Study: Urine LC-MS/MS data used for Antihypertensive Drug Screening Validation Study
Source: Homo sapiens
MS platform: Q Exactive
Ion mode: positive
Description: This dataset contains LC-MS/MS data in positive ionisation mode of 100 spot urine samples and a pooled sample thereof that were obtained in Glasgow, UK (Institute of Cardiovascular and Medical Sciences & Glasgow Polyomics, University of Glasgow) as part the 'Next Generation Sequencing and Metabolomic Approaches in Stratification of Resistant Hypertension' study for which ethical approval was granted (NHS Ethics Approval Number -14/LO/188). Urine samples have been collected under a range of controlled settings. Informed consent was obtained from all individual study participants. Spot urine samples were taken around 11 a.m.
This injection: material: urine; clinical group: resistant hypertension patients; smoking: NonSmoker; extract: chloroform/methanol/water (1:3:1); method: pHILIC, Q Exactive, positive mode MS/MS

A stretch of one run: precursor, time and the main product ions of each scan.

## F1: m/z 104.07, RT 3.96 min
strong (>30%): 58.0655 60.0809
medium (5-30%): 61.0397 77.0352

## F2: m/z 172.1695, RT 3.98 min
strong (>30%): 172.1691
medium (5-30%): 57.0701 60.0448 116.1067 130.1587
weak (<5%): 53.8939 62.9292 74.0963 107.9504

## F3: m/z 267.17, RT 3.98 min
strong (>30%): 98.9838 119.0495
medium (5-30%): 91.0543
weak (<5%): 65.0387 69.0334 93.0700 116.9945 121.0645

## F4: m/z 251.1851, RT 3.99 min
strong (>30%): 59.0494 119.0495
medium (5-30%): 53.0388 57.0340 67.0543 71.0491 79.0544 91.0542 93.0699 117.0905 121.0646 167.1069
weak (<5%): 87.9390

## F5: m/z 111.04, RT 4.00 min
strong (>30%): 55.0544 69.0700
medium (5-30%): 53.0022 83.0599

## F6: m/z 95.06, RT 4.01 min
strong (>30%): 53.9977 54.0342
medium (5-30%): 95.0608
weak (<5%): 67.0293 67.0543

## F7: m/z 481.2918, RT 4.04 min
strong (>30%): 152.0621 153.0700 178.0788 180.0811 190.0660 205.0770 207.0914 235.0968 291.1469 306.1706
medium (5-30%): 163.0536 165.0707 178.0653 192.0680 206.0825 208.0757 352.1779 362.2231

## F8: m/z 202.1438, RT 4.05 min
strong (>30%): 114.1281
medium (5-30%): 55.0542 156.1395 160.1329
weak (<5%): 88.0886 102.0909 132.9214

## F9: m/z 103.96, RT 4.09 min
strong (>30%): 58.0656 60.0809 61.0397
medium (5-30%): 86.0603

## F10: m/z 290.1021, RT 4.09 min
strong (>30%): 115.0541 201.0557
medium (5-30%): 143.0484 171.0455
weak (<5%): 89.0387 159.0433

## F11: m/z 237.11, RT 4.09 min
strong (>30%): 91.0542 119.0495 189.8818 212.8979
medium (5-30%): 62.9293 64.9274 190.8850 213.9007
weak (<5%): 55.0546 65.0386 83.0491 89.0762 101.9980 109.0654 152.0569 182.9176 215.1728

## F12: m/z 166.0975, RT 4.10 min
strong (>30%): 124.0866
medium (5-30%): 83.0599 138.0554 166.0973
weak (<5%): 73.0649 81.0335 108.0441 110.0607 120.0801 125.0704 149.0712

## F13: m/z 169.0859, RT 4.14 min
strong (>30%): 69.0335 109.0643 111.0441 123.0804 127.0749 169.0867
medium (5-30%): 79.0544 81.0695 85.0649 99.0810 151.0765
weak (<5%): 67.0543 83.0491 91.0542 95.0608 99.0436 107.0855 157.8853

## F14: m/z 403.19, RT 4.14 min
strong (>30%): 227.1619 403.1928
medium (5-30%): 119.0496 129.0180 185.0812
weak (<5%): 68.9969 135.0155 214.9185 219.2288 224.9701 228.2639 241.8970 248.2869 353.0759

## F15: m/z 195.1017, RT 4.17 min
strong (>30%): 111.0805 153.0914 195.1019
medium (5-30%): 89.0594 91.0542 93.0698 95.0492 109.0654 135.0809 137.0605
weak (<5%): 55.0546 67.0543 107.0854

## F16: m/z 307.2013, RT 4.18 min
strong (>30%): 122.0965 182.1170
medium (5-30%): 55.0545 83.0853 105.0700 107.0728 108.0810 164.1065 247.1804 307.2039
weak (<5%): 55.0182 91.0542 109.0891 119.0865 120.0812 121.0897 126.0914 136.1129

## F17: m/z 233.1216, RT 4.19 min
strong (>30%): 62.9294 187.8828 210.8995
medium (5-30%): 169.8715
weak (<5%): 121.9666 172.1690 197.8790 212.8973

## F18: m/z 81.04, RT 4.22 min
strong (>30%): 53.9977 54.0342

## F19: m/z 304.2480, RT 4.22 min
strong (>30%): 69.0699 111.1173
medium (5-30%): 53.0026 55.0546 199.1678
weak (<5%): 71.0491 83.0857 201.0559

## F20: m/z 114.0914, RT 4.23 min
strong (>30%): 114.0910
medium (5-30%): 69.0334 86.0596
weak (<5%): 68.0495 69.0698 79.0544 96.0638 96.0808

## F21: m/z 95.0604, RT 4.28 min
strong (>30%): 53.9977 54.0343
medium (5-30%): 95.0598
weak (<5%): 67.0293

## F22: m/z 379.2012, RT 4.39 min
strong (>30%): 126.0916 379.2030
medium (5-30%): 53.0388 79.0544 80.0497 81.0696 91.0544 98.0601 105.0335 115.0543 130.0655 178.0786 193.1020 208.1127
weak (<5%): 82.0651 110.0968 165.0686 170.0799

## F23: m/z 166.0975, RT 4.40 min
strong (>30%): 124.0866
medium (5-30%): 73.0649 83.0599 110.0596 138.0554 148.0389 148.1123 166.0972
weak (<5%): 59.0493 67.0543 82.0651 109.0525 120.0813 132.0808 146.9229 149.0711 149.0901

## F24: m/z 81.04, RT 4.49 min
strong (>30%): 53.9977 54.0343
weak (<5%): 65.9932 75.9765

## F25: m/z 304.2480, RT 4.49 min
strong (>30%): 69.0699 111.1173
medium (5-30%): 53.0027 55.0547 199.1681
weak (<5%): 83.0857 84.0443 130.0500

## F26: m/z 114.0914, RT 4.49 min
strong (>30%): 114.0910
medium (5-30%): 79.0544 86.0597
weak (<5%): 53.0022 69.0334 69.0698 96.0808 96.0879 97.0656 97.8696

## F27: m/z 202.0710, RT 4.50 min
strong (>30%): 79.0177 102.0918 125.0239
medium (5-30%): 51.0234 62.0600 97.0284 114.1268 156.1387 184.1320

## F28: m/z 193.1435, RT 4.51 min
strong (>30%): 59.0494 184.0607
medium (5-30%): 117.0905 121.9667 166.0505 193.1423
weak (<5%): 53.0026 57.0336 144.9829 185.0645

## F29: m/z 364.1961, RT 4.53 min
strong (>30%): 91.0543 93.0699 95.0854 107.0855 135.1167 141.0177 153.1276
medium (5-30%): 55.0546 67.0542 73.0282 79.0544 81.0695 85.0286 95.0124 105.0701 109.1011 113.0235
weak (<5%): 53.0388

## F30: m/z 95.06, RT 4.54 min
strong (>30%): 53.9977 54.0342
medium (5-30%): 95.0599
weak (<5%): 67.0543 68.0496

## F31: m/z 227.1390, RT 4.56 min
strong (>30%): 55.0547 83.0857
medium (5-30%): 70.0654 76.0394 111.0806 125.0715 186.1120 209.1302
weak (<5%): 53.0026 98.0600 209.0814 227.1397

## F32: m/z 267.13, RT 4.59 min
strong (>30%): 98.9838
medium (5-30%): 134.0959 153.1272 184.0609 243.1328 245.1472 265.1153 267.1331
weak (<5%): 91.0545 116.9945 121.9667 130.0499 195.0871 197.1288 210.8987 212.8979 233.9141 235.9120

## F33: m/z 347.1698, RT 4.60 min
strong (>30%): 91.0542 93.0698 95.0853 107.0853 135.1165 141.0175 153.1274
medium (5-30%): 53.0389 55.0545 67.0543 69.0698 79.0544 81.0695 85.0284 95.0124 105.0701 159.0297 171.1387

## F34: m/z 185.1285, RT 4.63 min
strong (>30%): 98.0601 126.0916
medium (5-30%): 69.0334 70.0655 100.0754 125.1076 143.1185 185.1291

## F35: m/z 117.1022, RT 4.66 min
strong (>30%): 72.0445 74.0964 100.0754 117.1026
medium (5-30%): 59.0493
weak (<5%): 63.0554 71.0684 93.9300

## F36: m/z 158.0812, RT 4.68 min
strong (>30%): 55.0547 83.0492
medium (5-30%): 59.0493 84.0443 86.0603 96.0799 98.0600 112.0757 140.1070 158.0831
weak (<5%): 58.0654 69.0334 70.0649 74.0963 84.0809 95.0855 100.0763 117.1026

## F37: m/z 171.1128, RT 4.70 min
strong (>30%): 125.1077 171.1134
medium (5-30%): 57.0575 72.0445 84.0445 84.0810 108.0805 126.0918 130.0500
weak (<5%): 55.0546 56.0497 89.0706 114.0910 142.0865 154.0866

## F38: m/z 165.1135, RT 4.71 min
strong (>30%): 66.0340 107.0603 124.0866 148.0867 165.1129
medium (5-30%): 83.0606
weak (<5%): 101.0250 119.0361

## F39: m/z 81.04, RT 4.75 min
strong (>30%): 53.9977 54.0342
weak (<5%): 65.9937 68.0240

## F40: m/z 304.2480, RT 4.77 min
strong (>30%): 69.0699 111.1173
medium (5-30%): 53.0027 55.0547 85.0285 199.1683
weak (<5%): 83.0859

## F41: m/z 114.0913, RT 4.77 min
strong (>30%): 114.0910
medium (5-30%): 86.0603
weak (<5%): 55.0546 67.0543 68.0495 69.0334 69.0698 70.0654 72.0809 79.0543 96.0638 96.0807 97.0646 105.1140

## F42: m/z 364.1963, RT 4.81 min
strong (>30%): 93.0699 95.0854 107.0854 135.1166 153.1274
medium (5-30%): 53.0388 67.0543 79.0543 81.0695 85.0284 91.0542 95.0125 105.0701 113.0235 141.0178 159.0298
weak (<5%): 55.0546 293.1361

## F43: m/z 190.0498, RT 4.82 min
strong (>30%): 110.0606 162.0546 190.0506
medium (5-30%): 87.0186 89.0388 116.0495 116.0709
weak (<5%): 69.9920 98.0600 130.0247 130.0655 134.0608 149.0245

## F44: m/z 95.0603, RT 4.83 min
strong (>30%): 53.9977 54.0342
medium (5-30%): 95.0607
weak (<5%): 67.0293 68.0496

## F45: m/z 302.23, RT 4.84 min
strong (>30%): 85.0285
medium (5-30%): 243.1584 261.1187
weak (<5%): 57.0340 60.0809 71.0855 81.0702 99.0801 172.0749 256.1890

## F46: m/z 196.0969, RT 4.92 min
strong (>30%): 65.0385 121.0281 150.0914 178.0859 196.0960
medium (5-30%): 59.0497 70.0654 79.0544 94.0657 98.9838 108.0441 108.0803 110.0596 114.0552 122.0599 136.0753 139.0702

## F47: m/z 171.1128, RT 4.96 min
strong (>30%): 125.1077 171.1133
medium (5-30%): 57.0575 72.0445 84.0445 84.0810 89.0706 108.0804 130.0500 154.0863
weak (<5%): 55.0542 83.0857 114.0910 126.0915 142.0864

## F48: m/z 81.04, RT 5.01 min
strong (>30%): 53.9977 54.0342
weak (<5%): 64.0325 65.9444 65.9937

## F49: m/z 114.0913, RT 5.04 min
strong (>30%): 114.0910
medium (5-30%): 86.0597
weak (<5%): 55.0182 55.0341 55.0546 69.0334 69.0698 72.0809 79.0544 96.0638 96.0808 108.0771

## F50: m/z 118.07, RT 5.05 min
strong (>30%): 58.0655 59.0730
medium (5-30%): 53.0388 100.0763

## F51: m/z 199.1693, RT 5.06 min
strong (>30%): 69.0700 111.1164
medium (5-30%): 53.0026 55.0547 158.1548
weak (<5%): 57.0700 67.0543 74.0963 83.0850 140.0696

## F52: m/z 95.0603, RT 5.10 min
strong (>30%): 53.9977 54.0342
medium (5-30%): 95.0600
weak (<5%): 67.0288 68.0496

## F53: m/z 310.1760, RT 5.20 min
strong (>30%): 84.0443 91.0542 130.0499
medium (5-30%): 56.0497 83.0604 85.0285 129.0652 136.0751 147.0766 248.0893 265.1196
weak (<5%): 101.0712 219.1149 247.1074

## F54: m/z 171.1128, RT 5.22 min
strong (>30%): 125.1077 171.1134
medium (5-30%): 57.0575 72.0445 84.0445 84.0810 108.0804 126.0916 130.0501 154.0866
weak (<5%): 55.0542 89.0706 114.0910 142.0865

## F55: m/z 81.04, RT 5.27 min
strong (>30%): 53.9977 54.0342
weak (<5%): 65.9937

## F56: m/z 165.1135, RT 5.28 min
strong (>30%): 66.0340 107.0602 124.0864 148.0866 165.1128
medium (5-30%): 83.0606
weak (<5%): 100.0241 101.0250 119.0348 140.0585

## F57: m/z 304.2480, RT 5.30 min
strong (>30%): 69.0699 111.1173
medium (5-30%): 55.0547 85.0284 199.1679
weak (<5%): 53.0027 83.0857

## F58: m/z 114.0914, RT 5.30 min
strong (>30%): 114.0910
medium (5-30%): 79.0546 86.0603
weak (<5%): 53.0026 55.0546 68.0495 69.0334 69.0698 72.0809 96.0807 97.0646

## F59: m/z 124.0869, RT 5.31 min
strong (>30%): 124.0865
medium (5-30%): 80.0497 82.9451 83.0606 96.0441

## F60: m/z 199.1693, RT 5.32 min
strong (>30%): 69.0699 111.1173
medium (5-30%): 53.0026 55.0547 158.1548
weak (<5%): 83.0857

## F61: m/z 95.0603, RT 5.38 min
strong (>30%): 53.9977 54.0343
medium (5-30%): 95.0600
weak (<5%): 68.0495

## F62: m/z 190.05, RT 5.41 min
strong (>30%): 110.0597 162.0547 190.0506
medium (5-30%): 81.0335 87.0186 89.0387 116.0495 116.0709 130.0247 149.0228
weak (<5%): 55.0178 64.9680 69.9926 71.0673 94.0717 112.0396 173.0316

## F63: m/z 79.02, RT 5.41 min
strong (>30%): 52.0185 63.9981 79.0210
medium (5-30%): 61.0108 62.0188
weak (<5%): 58.1760 63.8681

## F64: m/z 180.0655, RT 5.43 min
strong (>30%): 105.0334
medium (5-30%): 53.0390 56.9652 95.0493 121.9666 152.0710
weak (<5%): 51.0231 77.0384 123.9648 130.0501 144.9830 180.0652

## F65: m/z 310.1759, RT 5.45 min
strong (>30%): 84.0444 91.0543 130.0501
medium (5-30%): 83.0598 85.0286 129.0654 136.0753 147.0769 248.0901 265.1196
weak (<5%): 56.0498 101.0713 219.1120 247.1076

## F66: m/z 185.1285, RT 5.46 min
strong (>30%): 98.0601 126.0916 185.1288
medium (5-30%): 70.0650 100.0754 125.1076 143.1184
weak (<5%): 69.0334 149.0436

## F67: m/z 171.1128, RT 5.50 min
strong (>30%): 125.1077 171.1133
medium (5-30%): 55.0547 57.0574 72.0445 84.0443 84.0808 89.0706 108.0805
weak (<5%): 83.0857 126.0915 130.0501

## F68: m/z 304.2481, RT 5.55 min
strong (>30%): 69.0700 111.1174
medium (5-30%): 55.0547 199.1683
weak (<5%): 53.0027 83.0857 85.0285

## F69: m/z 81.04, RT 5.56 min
strong (>30%): 53.9978 54.0343
weak (<5%): 65.9932

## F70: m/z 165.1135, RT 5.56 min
strong (>30%): 66.0340 107.0603 124.0865 148.0866
medium (5-30%): 83.0606 165.1129

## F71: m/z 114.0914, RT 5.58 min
strong (>30%): 114.0910
medium (5-30%): 86.0603
weak (<5%): 51.0258 51.0611 53.9720 55.0546 67.0543 68.0495 69.0334 69.0698 71.0286 72.0438 72.0809 79.0543 88.8779 96.0807 97.0646 104.0821

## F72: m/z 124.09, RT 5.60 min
strong (>30%): 124.0865
medium (5-30%): 59.9393 80.0497 83.0598 96.0441 107.0602

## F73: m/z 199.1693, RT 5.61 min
strong (>30%): 69.0699 111.1171
medium (5-30%): 53.0027 55.0546 158.1547
weak (<5%): 70.0654 74.0963 83.0857 135.0914

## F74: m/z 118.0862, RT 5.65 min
strong (>30%): 58.0655 76.0760 100.0754 118.0857
medium (5-30%): 59.0729
weak (<5%): 53.0388 57.0700 62.0290 91.0872
